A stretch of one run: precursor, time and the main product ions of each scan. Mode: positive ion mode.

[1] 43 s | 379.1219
Tall, > 50 %:
379.1198
Medium, 15–50 %:
203.0526
Short, ≤ 15 %:
82.9455 / 80.9486 / 217.0685 / 319.0993 / 347.0934 / 361.1080 / 217.1041 / 199.0210 / 259.0786 / 361.0687 / 361.1469 / 185.0423 / 109.0653 / 83.0495 / 98.0602 / 170.0811 / 111.0439 / 164.9197 / 135.0437 / 110.0604

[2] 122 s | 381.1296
Tall, > 50 %:
381.1272 / 363.1190
Medium, 15–50 %:
335.1240 / 317.1122 / 345.1075 / 363.1572 / 364.1076 / 363.0777
Short, ≤ 15 %:
346.0957 / 321.1096 / 319.1290 / 99.0447 / 83.0497 / 335.0851 / 229.0873 / 202.0868 / 364.1500 / 110.0607 / 211.0760 / 303.0998 / 300.0859 / 138.0552

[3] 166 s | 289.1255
Tall, > 50 %:
289.1242 / 231.0839
Short, ≤ 15 %:
157.0836

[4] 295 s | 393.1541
Tall, > 50 %:
393.1528
Medium, 15–50 %:
375.1447 / 329.1385 / 311.1276 / 347.1490 / 301.1438 / 357.1336
Short, ≤ 15 %:
255.1391 / 283.1330 / 241.1232 / 287.1290 / 173.0961 / 227.1068 / 83.0497 / 145.1014 / 81.0705 / 107.0860 / 311.1653 / 95.0497 / 109.0652 / 357.1721 / 183.1173

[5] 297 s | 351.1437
Tall, > 50 %:
351.1419
Medium, 15–50 %:
333.1341 / 287.1283 / 333.1704 / 245.1174 / 305.1386 / 315.1231 / 241.1221 / 259.1327 / 157.1014 / 227.1069 / 269.1175 / 315.1594 / 287.1644 / 199.1121 / 119.0859 / 105.0704 / 159.1168 / 173.0962
Short, ≤ 15 %:
213.1277 / 123.0805 / 171.1171

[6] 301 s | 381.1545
Tall, > 50 %:
381.1516 / 363.1444 / 317.1390
Medium, 15–50 %:
345.1335 / 299.1283 / 345.1710 / 271.1334 / 335.1507 / 229.1217 / 215.1068 / 289.1445 / 257.1170 / 363.1893 / 145.1012 / 173.0966 / 327.1230 / 303.1243 / 109.0652 / 185.0967 / 187.1116 / 299.1649 / 253.1241

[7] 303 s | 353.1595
Tall, > 50 %:
353.1579 / 335.1505 / 289.1440
Medium, 15–50 %:
317.1390 / 271.1336 / 243.1379 / 229.1222 / 247.1333 / 159.1170 / 289.1080 / 201.1277 / 187.1112 / 133.1013 / 145.1014 / 261.1489 / 215.1072 / 173.0959 / 109.0651 / 173.1328 / 299.1280 / 335.1119 / 119.0858

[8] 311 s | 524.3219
Tall, > 50 %:
524.3279 / 110.0968 / 506.3115
Short, ≤ 15 %:
450.3213 / 488.3012 / 93.0705 / 81.0704 / 470.2887 / 82.0658 / 154.1232 / 121.0653 / 91.0549 / 466.2697 / 180.1384 / 198.1490 / 95.0499 / 109.0655 / 151.0758 / 95.0861 / 119.0863 / 133.0652 / 471.1619

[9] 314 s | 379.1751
Tall, > 50 %:
379.1738
Medium, 15–50 %:
361.1660 / 315.1593 / 343.1549 / 269.1531 / 297.1485 / 361.1279 / 255.1386 / 315.1232 / 241.1223 / 157.1012 / 269.1208 / 171.1174 / 333.1327 / 99.0444 / 287.1274 / 95.0496 / 301.1436 / 109.0652
Short, ≤ 15 %:
297.1126 / 333.1654 / 325.1432

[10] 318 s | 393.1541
Tall, > 50 %:
393.1521
Medium, 15–50 %:
375.1403 / 329.1393 / 283.1333 / 357.1721 / 301.1432 / 311.1283 / 99.0447
Short, ≤ 15 %:
347.1494 / 157.1011 / 241.1227 / 329.1751 / 95.0498 / 103.0393 / 375.1815 / 89.0603 / 255.1379 / 119.0859 / 171.1167 / 109.0654 / 311.1642 / 357.1329

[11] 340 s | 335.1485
Tall, > 50 %:
335.1477
Medium, 15–50 %:
317.1390 / 271.1334 / 257.1277 / 289.1445 / 317.1757 / 243.1373 / 229.1211 / 299.1286 / 173.0959
Short, ≤ 15 %:
119.0859 / 299.1649 / 303.1334 / 157.1013 / 161.0960 / 145.1012 / 171.1167 / 201.1273 / 81.0705 / 107.0860 / 143.0857 / 225.1269

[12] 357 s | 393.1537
Tall, > 50 %:
393.1516
Medium, 15–50 %:
375.1813
Short, ≤ 15 %:
233.0783 / 89.0603 / 357.1689 / 109.0651 / 375.1413 / 329.1748 / 311.1642 / 119.0862 / 107.0858 / 357.1315 / 135.0808 / 269.1538 / 347.1485 / 311.1274 / 81.0705 / 105.0701 / 283.1334 / 187.1113 / 159.1164 / 123.0807

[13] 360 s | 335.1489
Tall, > 50 %:
335.1473
Medium, 15–50 %:
317.1385 / 151.0755 / 275.1277 / 161.0598 / 131.0494 / 257.1180 / 125.0600 / 189.0909 / 175.0756 / 317.1751 / 187.0756 / 163.0754 / 271.1335 / 229.1222 / 299.1645 / 299.1282 / 289.1442 / 215.1069 / 105.0703
Short, ≤ 15 %:
243.1381 / 271.1694

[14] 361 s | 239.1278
Tall, > 50 %:
125.0964 / 239.1265 / 137.0963 / 221.1173 / 85.0291 / 179.1068 / 107.0860 / 95.0861 / 161.0961 / 163.0755
Medium, 15–50 %:
193.1225 / 97.0653 / 139.0754 / 203.1067 / 133.1013 / 175.1119 / 197.1172 / 153.0910 / 123.0807 / 109.1016 / 111.0445 / 111.0809

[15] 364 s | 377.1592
Tall, > 50 %:
377.1570
Medium, 15–50 %:
359.1481 / 331.1544 / 359.1864
Short, ≤ 15 %:
167.1434 / 119.0859 / 313.1436 / 129.0551 / 341.1393 / 341.1710 / 157.1013 / 121.0652 / 123.0809 / 171.1168 / 83.0497 / 285.1487 / 173.0963 / 93.0705 / 295.1328 / 271.1330 / 95.0495 / 313.1804

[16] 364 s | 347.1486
Tall, > 50 %:
347.1470
Medium, 15–50 %:
329.1758 / 329.1382
Short, ≤ 15 %:
301.1438 / 283.1649 / 283.1331 / 145.1010 / 311.1650 / 311.1285 / 109.0651 / 173.0968 / 255.1388 / 119.0856 / 213.1267 / 301.1808 / 149.0959 / 159.1170 / 301.8999 / 105.0703 / 157.1012 / 241.1219 / 287.1294

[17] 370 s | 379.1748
Tall, > 50 %:
379.1725
Medium, 15–50 %:
361.1639 / 315.1591 / 343.1541 / 99.0444 / 269.1536 / 333.1697 / 145.1012 / 297.1483 / 95.0496 / 135.0807 / 107.0857 / 109.0654 / 301.1436 / 93.0704 / 255.1385 / 119.0857
Short, ≤ 15 %:
213.1274 / 159.1168 / 133.1012 / 273.1486 / 287.1649

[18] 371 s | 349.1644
Tall, > 50 %:
349.1631
Medium, 15–50 %:
331.1535 / 285.1486 / 331.1906 / 303.1589 / 313.1431 / 257.1538 / 119.0857 / 123.0807 / 313.1800 / 159.1169 / 109.0649 / 95.0860 / 145.1013 / 171.1168 / 107.0859 / 267.1382
Short, ≤ 15 %:
271.1333 / 157.1012 / 225.1279 / 135.0806 / 243.1378

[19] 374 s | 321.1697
Tall, > 50 %:
321.1686
Medium, 15–50 %:
303.1593 / 257.1534 / 285.1491
Short, ≤ 15 %:
275.1649 / 243.1376 / 261.1479 / 145.1014 / 105.0703 / 275.1312 / 303.1234 / 107.0860 / 109.0652 / 157.1012 / 159.1170 / 119.0860 / 95.0859 / 173.0961 / 215.1072 / 187.1122 / 229.1230 / 257.1175

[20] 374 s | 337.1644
Tall, > 50 %:
337.1630
Medium, 15–50 %:
319.1537 / 273.1486 / 301.1429 / 291.1591 / 107.0858 / 231.1381 / 245.1534 / 259.1329 / 95.0859 / 301.1804 / 255.1383 / 319.1912 / 119.0858 / 157.1014 / 123.0806 / 227.1431 / 105.0703 / 213.1272 / 185.1319 / 145.1015 / 161.0959

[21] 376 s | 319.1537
Tall, > 50 %:
319.1529
Medium, 15–50 %:
301.1440 / 273.1490
Short, ≤ 15 %:
255.1376 / 301.1802 / 259.1331 / 119.0857 / 157.1013 / 107.0858 / 213.1274 / 171.1170 / 283.1332 / 161.0961 / 227.1432 / 241.1215 / 133.1014 / 105.0702 / 145.1013 / 159.1170 / 173.0959 / 185.1328 / 99.0445

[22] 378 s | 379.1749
Tall, > 50 %:
379.1720
Medium, 15–50 %:
361.1638 / 315.1596 / 297.1487 / 343.1537 / 269.1538 / 109.0651 / 255.1389 / 119.0860 / 133.1014 / 107.0860 / 145.1015
Short, ≤ 15 %:
343.1913 / 161.0957 / 187.1118 / 121.1014 / 135.0806 / 333.1702 / 287.1643 / 93.0705 / 105.0702 / 123.0807

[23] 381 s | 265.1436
Tall, > 50 %:
265.1426 / 247.1328
Medium, 15–50 %:
219.1379 / 119.0858 / 123.0806 / 201.1274 / 159.1170 / 205.1222 / 191.0703 / 229.1225 / 187.1119 / 147.0803 / 165.0911 / 145.1012 / 173.1325 / 95.0861 / 163.0753 / 107.0859 / 105.0702 / 135.0804 / 149.0962 / 161.0962

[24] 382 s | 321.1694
Tall, > 50 %:
321.1683
Medium, 15–50 %:
303.1594 / 257.1537 / 285.1489 / 243.1376 / 275.1644 / 133.1013 / 119.0858
Short, ≤ 15 %:
303.1230 / 161.0961 / 261.1482 / 145.1013 / 123.0808 / 275.1282 / 107.0860 / 215.1429 / 201.1277 / 229.1226 / 93.0705 / 173.0965 / 229.1582 / 135.0807

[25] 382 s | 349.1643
Tall, > 50 %:
349.1634
Medium, 15–50 %:
331.1541 / 285.1489 / 303.1595 / 331.1910 / 313.1439 / 313.1803 / 257.1543 / 243.1383 / 159.1169 / 119.0858 / 285.1851
Short, ≤ 15 %:
171.1168 / 123.0805 / 133.1012 / 225.1279 / 121.1013 / 109.0653 / 271.1335 / 145.1011 / 99.0446 / 135.0805

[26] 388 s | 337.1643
Tall, > 50 %:
337.1632 / 319.1540
Medium, 15–50 %:
273.1491 / 301.1437 / 291.1598 / 107.0860 / 145.1013 / 109.0651 / 301.1801 / 255.1385 / 245.1532 / 319.1906 / 135.0806 / 95.0861 / 159.1169 / 259.1331 / 231.1374 / 121.1015 / 133.1015 / 99.0446 / 171.1169 / 105.0704

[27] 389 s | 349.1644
Tall, > 50 %:
349.1628
Medium, 15–50 %:
331.1538 / 285.1490 / 331.1910 / 303.1594 / 145.1013 / 313.1803 / 257.1542 / 285.1846 / 313.1432 / 107.0860 / 133.1014 / 183.1167 / 229.1222 / 119.0858 / 243.1379 / 159.1166 / 171.1167 / 105.0703 / 157.1012 / 151.0753 / 201.1278

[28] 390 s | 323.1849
Tall, > 50 %:
323.1839
Medium, 15–50 %:
235.1329 / 305.1748 / 287.1644 / 259.1333 / 151.0753 / 259.1691 / 217.1221 / 107.0860 / 305.1383
Short, ≤ 15 %:
109.0653 / 105.0705 / 93.0704 / 277.1449 / 145.1013 / 171.1170 / 119.0858 / 121.1014 / 133.1013 / 157.1013 / 175.1119 / 287.1280

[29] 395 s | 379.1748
Tall, > 50 %:
379.1727
Medium, 15–50 %:
361.1644 / 315.1590 / 119.0859 / 269.1531 / 107.0858 / 93.0703 / 157.1015 / 145.1014 / 171.1167 / 255.1377 / 161.0966 / 361.2027 / 133.1013 / 273.1491 / 99.0445 / 109.0653 / 105.0701 / 131.0854 / 343.1529 / 175.1118 / 149.0963

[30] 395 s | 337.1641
Tall, > 50 %:
337.1624 / 319.1539
Medium, 15–50 %:
273.1486 / 301.1427 / 245.1534 / 119.0857 / 291.1587 / 231.1384 / 107.0859 / 121.1015 / 255.1382 / 301.1803 / 319.1901 / 105.0702 / 109.0652 / 157.1008 / 171.1166 / 149.0959 / 99.0445 / 185.1326 / 161.0963 / 93.0705

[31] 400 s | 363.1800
Tall, > 50 %:
363.1789
Medium, 15–50 %:
345.1700 / 327.1593 / 299.1649 / 317.1753
Short, ≤ 15 %:
107.0860 / 285.1489 / 257.1543 / 271.1695 / 81.0705 / 239.1428 / 105.0703 / 119.0858 / 281.1535 / 109.0649 / 171.1166 / 93.0704 / 157.1011 / 95.0860 / 133.1010 / 303.1595 / 95.0496

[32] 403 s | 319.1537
Tall, > 50 %:
319.1529 / 301.1435
Medium, 15–50 %:
177.0548 / 151.0754 / 123.0807 / 125.0600 / 137.0599 / 109.0652 / 241.1227 / 259.1334 / 273.1490 / 255.1383 / 95.0859 / 301.1797 / 131.0493 / 283.1329 / 81.0704 / 149.0962
Short, ≤ 15 %:
107.0858 / 163.0753 / 105.0704 / 145.0287

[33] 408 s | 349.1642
Tall, > 50 %:
349.1627
Medium, 15–50 %:
331.1536 / 331.1910 / 285.1850 / 303.1594 / 313.1437 / 107.0859 / 119.0857 / 313.1803 / 93.0705 / 285.1496 / 145.1012 / 81.0705 / 95.0861 / 133.1014 / 243.1381 / 151.0753 / 105.0703 / 157.1009 / 196.0974 / 121.1015 / 271.1679

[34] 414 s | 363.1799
Tall, > 50 %:
363.1786
Medium, 15–50 %:
345.1696 / 299.1646 / 149.0962 / 327.1592 / 107.0860 / 157.1012 / 317.1749
Short, ≤ 15 %:
281.1542 / 345.2068 / 121.1012 / 93.0705 / 119.0858 / 109.0649 / 271.1695 / 135.0810 / 145.1015 / 303.1593 / 239.1425 / 105.0703 / 147.0803 / 83.0498

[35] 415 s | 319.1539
Tall, > 50 %:
319.1529 / 301.1434
Medium, 15–50 %:
241.1223 / 259.1331 / 131.0493 / 137.0598 / 255.1385 / 301.1797 / 163.0755 / 273.1490
Short, ≤ 15 %:
123.0810 / 283.1330 / 151.0755 / 95.0861 / 107.0860 / 93.0705 / 85.0654 / 231.1380 / 213.1266 / 157.1012 / 215.1068 / 81.0705

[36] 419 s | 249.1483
Tall, > 50 %:
249.1478 / 231.1378
Medium, 15–50 %:
189.1273 / 203.1432 / 231.1011 / 175.1119 / 145.1012 / 119.0857 / 185.1322 / 203.1066 / 189.0909 / 107.0859 / 161.0959 / 161.1325 / 143.0855 / 157.1012 / 147.0803 / 105.0702 / 133.1012 / 171.1167 / 213.1274
Short, ≤ 15 %:
175.0756

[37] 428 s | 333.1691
Tall, > 50 %:
333.1686
Medium, 15–50 %:
315.1591 / 131.0493 / 315.1958 / 301.1431 / 173.0598 / 241.1229 / 269.1543 / 287.1644
Short, ≤ 15 %:
137.0596 / 115.0756 / 205.0860 / 81.0705 / 297.1492 / 297.1858 / 107.0859 / 95.0861 / 227.1428 / 187.0759 / 189.0906 / 119.0859 / 121.1015

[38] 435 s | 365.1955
Tall, > 50 %:
365.1943
Medium, 15–50 %:
347.1847 / 329.1747 / 301.1798 / 107.0861 / 105.0702 / 85.0652 / 159.1170 / 145.1015 / 283.1692 / 119.0856 / 95.0860 / 121.1013 / 133.1011 / 171.1166 / 135.0802 / 93.0702 / 287.1639 / 157.1017 / 97.0651 / 115.0756 / 191.1067

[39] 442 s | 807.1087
Tall, > 50 %:
807.1061
Medium, 15–50 %:
607.1724
Short, ≤ 15 %:
637.1830 / 491.1254 / 561.1808 / 578.1679 / 356.8145 / 115.9339 / 588.5554 / 223.9512 / 117.0708 / 82.8947

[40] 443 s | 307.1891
Tall, > 50 %:
307.1873
Medium, 15–50 %:
289.1787
Short, ≤ 15 %:
85.0654 / 107.0860 / 153.0910 / 289.1425 / 151.0757 / 271.1682 / 133.1012 / 261.1494 / 105.0702 / 93.0706 / 109.1014 / 229.1228 / 95.0860 / 109.0652 / 119.0858 / 121.1014 / 145.1014 / 81.0705 / 113.0601 / 123.0805

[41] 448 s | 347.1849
Tall, > 50 %:
347.1838
Medium, 15–50 %:
329.1751 / 283.1700 / 145.1011
Short, ≤ 15 %:
95.0862 / 301.1803 / 107.0859 / 133.1010 / 81.0705 / 105.0703 / 93.0704 / 119.0856 / 311.1645 / 121.1010 / 171.1164 / 109.0655 / 329.1377 / 109.1014 / 269.1531 / 161.0960 / 173.0966 / 159.0805

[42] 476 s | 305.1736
Tall, > 50 %:
305.1732
Short, ≤ 15 %:
287.1644 / 105.0703 / 259.1695 / 287.2011 / 133.1013 / 187.0965 / 95.0861 / 107.0860 / 145.1010 / 81.0704 / 157.1013 / 109.1013 / 119.0857 / 245.1541 / 241.1587 / 131.0859 / 93.0705 / 109.0652 / 171.1167 / 143.0860 / 161.0963

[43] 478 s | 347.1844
Tall, > 50 %:
347.1839
Short, ≤ 15 %:
107.0861 / 329.1748 / 203.1428 / 165.0913 / 121.1013 / 119.0859 / 249.1490 / 301.1805 / 93.0704 / 145.1011 / 95.0858 / 283.1696 / 133.1013 / 151.0754 / 109.1015 / 135.0809 / 159.1171 / 191.1064 / 109.0653 / 157.1009 / 173.0962

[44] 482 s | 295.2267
Tall, > 50 %:
295.2259 / 277.2169 / 107.0860 / 95.0860 / 81.0705
Medium, 15–50 %:
121.1015 / 93.0705 / 109.1016 / 259.1701 / 119.0857 / 105.0704 / 277.1809 / 149.0961 / 151.1120 / 131.0856 / 133.1011 / 123.0808 / 109.0653 / 91.0549 / 125.0962 / 147.1169 / 135.1169

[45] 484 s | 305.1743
Tall, > 50 %:
305.1731
Medium, 15–50 %:
287.1641
Short, ≤ 15 %:
287.2004 / 119.0858 / 133.1013 / 259.1688 / 95.0862 / 157.1013 / 189.1273 / 81.0706 / 171.1165 / 159.1168 / 107.0859 / 145.1012 / 123.0807 / 245.1538 / 161.0961 / 85.0655 / 105.0703 / 93.0705 / 121.1016 / 187.0965

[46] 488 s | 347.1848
Tall, > 50 %:
347.1841
Short, ≤ 15 %:
329.1779 / 107.0859 / 287.1644 / 203.1435 / 221.1534 / 165.0909 / 93.0705 / 301.1800 / 151.0756 / 95.0861 / 145.1014 / 249.1483 / 121.1017 / 109.1016 / 283.1701 / 247.1702 / 175.1479 / 119.0857 / 191.1069 / 123.0807 / 133.1013

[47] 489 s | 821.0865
Tall, > 50 %:
565.2622
Short, ≤ 15 %:
693.1721 / 403.2091 / 95.0495 / 427.8657 / 438.4672 / 245.0965

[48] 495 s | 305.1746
Tall, > 50 %:
129.0184 / 305.1731
Medium, 15–50 %:
185.0810 / 287.2007
Short, ≤ 15 %:
287.1643 / 119.0858 / 93.0704 / 95.0861 / 107.0858 / 157.1011 / 161.0959 / 269.1901 / 171.1166 / 259.1698 / 105.0703 / 145.1013 / 143.0855 / 159.1168 / 241.1591 / 121.1015 / 133.1015 / 245.1900

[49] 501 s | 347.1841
Tall, > 50 %:
347.1833
Medium, 15–50 %:
329.1744
Short, ≤ 15 %:
329.2115 / 107.0860 / 109.1015 / 121.1012 / 301.1794 / 287.1646 / 283.1693 / 311.1644 / 81.0705 / 119.0861 / 95.0860 / 133.1017 / 105.0698 / 159.1171 / 93.0704 / 123.0807 / 175.1122 / 135.0808 / 145.1013 / 269.1545

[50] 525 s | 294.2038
Tall, > 50 %:
171.1380 / 294.2024
Medium, 15–50 %:
259.1330 / 231.1379 / 277.1436
Short, ≤ 15 %:
241.1224 / 165.0915 / 189.0908 / 215.1069 / 217.1221 / 276.1977 / 203.1065 / 139.0757 / 259.1673 / 93.0708 / 213.1268 / 276.1643 / 151.0759 / 109.1018 / 107.0863 / 95.0865 / 271.1201

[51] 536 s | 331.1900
Tall, > 50 %:
331.1890
Medium, 15–50 %:
95.0860 / 313.1800 / 285.1852 / 81.0705 / 121.1013 / 295.2272 / 107.0860 / 277.2160 / 93.0705 / 109.1014 / 133.1010 / 145.1013
Short, ≤ 15 %:
105.0702 / 119.0855 / 113.0965 / 83.0499 / 147.1170 / 267.1744 / 149.0959 / 171.1164 / 131.0856

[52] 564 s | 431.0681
Tall, > 50 %:
344.9765 / 91.0579
Medium, 15–50 %:
415.0368
Short, ≤ 15 %:
326.9646 / 93.0372 / 114.0736 / 75.0267 / 399.0057 / 95.0861 / 167.0553 / 107.0859 / 149.0450 / 362.9881 / 81.0705 / 133.1015 / 367.9930 / 119.0861

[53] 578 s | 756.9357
Tall, > 50 %:
373.1985
Short, ≤ 15 %:
501.1096 / 355.1880 / 107.0863 / 629.0226 / 131.0855 / 95.0862 / 105.0702 / 93.0705 / 81.0703 / 99.0812 / 225.0050 / 419.7385 / 159.1177 / 95.0500 / 121.1019 / 123.0804 / 199.1112 / 113.0382

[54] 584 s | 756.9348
Tall, > 50 %:
373.1986
Medium, 15–50 %:
501.1109
Short, ≤ 15 %:
355.1888 / 107.0858 / 93.0706 / 149.0965 / 629.0217 / 91.0548 / 177.0909 / 81.0705 / 97.0655 / 111.0438 / 95.0863 / 169.1025 / 281.8543 / 123.0812 / 159.1165 / 469.1522 / 136.0473 / 303.1588 / 117.0913 / 135.0806

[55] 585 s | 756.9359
Tall, > 50 %:
373.1986
Medium, 15–50 %:
355.1876
Short, ≤ 15 %:
501.1110 / 629.0216 / 107.0858 / 91.0546 / 123.0808 / 184.0729 / 756.9344 / 121.0654 / 95.0861 / 121.1014 / 303.1578 / 86.0975 / 119.0859 / 155.0015 / 93.0706

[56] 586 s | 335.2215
Tall, > 50 %:
335.2197 / 317.2122 / 299.2004 / 257.1902
Medium, 15–50 %:
271.2054 / 109.1015 / 95.0861 / 215.1793 / 107.0859 / 159.1170 / 145.1014 / 133.1014 / 119.0857 / 81.0704 / 121.1014 / 93.0706 / 289.2164 / 239.1789 / 147.1169 / 149.0963 / 123.0807 / 171.1166

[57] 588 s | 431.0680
Tall, > 50 %:
344.9764 / 91.0579
Medium, 15–50 %:
415.0364
Short, ≤ 15 %:
326.9642 / 93.0372 / 95.0861 / 109.1014 / 81.0705 / 107.0862 / 399.0063 / 114.0738 / 93.0702 / 105.0701 / 133.1013 / 121.1015 / 159.1170 / 75.0268 / 149.0454 / 119.0858 / 109.0654 / 135.0809 / 85.0654

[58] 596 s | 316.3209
Tall, > 50 %:
106.0867 / 88.0763
Medium, 15–50 %:
298.3104 / 226.0435
Short, ≤ 15 %:
224.0645 / 85.1018 / 225.0429 / 102.0919 / 300.0623 / 95.0860 / 223.0639 / 81.0705 / 111.0443 / 109.1016 / 107.0857 / 129.0547 / 272.2953 / 101.0603

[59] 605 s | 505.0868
Tall, > 50 %:
418.9955
Medium, 15–50 %:
91.0581 / 167.0556 / 149.0450 / 402.9646
Short, ≤ 15 %:
400.9845 / 95.0860 / 489.0540 / 107.0861 / 164.1074 / 109.1017 / 119.0858 / 344.9775 / 131.0857 / 133.1014 / 145.1014 / 81.0706 / 93.0705 / 105.0704 / 135.0806 / 123.0808 / 299.0623

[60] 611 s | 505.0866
Tall, > 50 %:
418.9953
Medium, 15–50 %:
91.0579 / 167.0555 / 149.0449 / 402.9640 / 400.9845
Short, ≤ 15 %:
489.0560 / 344.9766 / 93.0372 / 75.0267 / 114.0738

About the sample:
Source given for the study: environmental samples
Instrument: Q Exactive
Study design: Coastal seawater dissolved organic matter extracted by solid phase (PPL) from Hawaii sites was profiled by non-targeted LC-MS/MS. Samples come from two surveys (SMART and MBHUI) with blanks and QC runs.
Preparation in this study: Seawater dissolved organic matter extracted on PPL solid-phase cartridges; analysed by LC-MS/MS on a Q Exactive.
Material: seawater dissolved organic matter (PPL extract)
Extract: PPL solid phase extraction
Setting: coastal survey (SMART)
Title: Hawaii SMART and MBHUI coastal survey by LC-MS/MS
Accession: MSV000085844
